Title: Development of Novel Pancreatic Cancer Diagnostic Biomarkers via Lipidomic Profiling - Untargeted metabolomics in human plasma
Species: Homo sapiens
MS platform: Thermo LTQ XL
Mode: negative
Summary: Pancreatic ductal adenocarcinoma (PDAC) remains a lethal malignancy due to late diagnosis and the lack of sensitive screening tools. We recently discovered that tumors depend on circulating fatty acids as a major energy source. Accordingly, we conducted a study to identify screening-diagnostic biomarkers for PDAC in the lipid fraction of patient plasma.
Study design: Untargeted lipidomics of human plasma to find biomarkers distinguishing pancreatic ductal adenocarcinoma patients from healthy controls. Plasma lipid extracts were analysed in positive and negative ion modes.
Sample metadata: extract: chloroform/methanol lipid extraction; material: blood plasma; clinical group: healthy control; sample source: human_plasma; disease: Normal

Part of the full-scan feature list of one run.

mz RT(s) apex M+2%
181.0 357 7.7e4 -
103.0 357 3.8e4 -
187.1 357 3.7e4 -
159.1 357 2.8e4 -
215.2 357 2.0e4 -
130.0 357 2.0e4 -
157.0 357 1.9e4 -
173.1 358 7.3e4 -
145.1 358 3.2e4 -
316.9 361 2.0e4 -
249.0 362 6.4e4 -
729.6 362 3.7e4 -
709.6 365 2.0e4 -
787.5 366 1.9e4 -
719.5 367 2.4e5 9
653.6 370 5.9e4 -
745.5 374 2.2e5 11
813.5 374 1.8e4 -
111.0 374 1.1e4 -
554.5 378 3.6e4 -
215.2 381 1.1e4 -
157.0 382 2.0e4 -
131.1 382 1.3e4 -
229.2 382 1.2e4 -
316.9 383 1.7e4 -
580.5 386 2.9e4 -
115.2 386 1.2e4 -
733.5 387 8.3e4 -
774.5 387 3.1e4 -
800.5 392 4.0e4 -
824.5 399 1.3e5 -
115.2 399 1.2e4 -
250.1 400 6.6e4 -
155.0 400 3.9e4 -
129.0 400 2.5e4 -
111.0 400 1.4e4 -
800.5 403 3.7e4 -
850.6 403 1.7e4 -
239.1 403 1.5e4 -
826.6 404 2.9e4 -
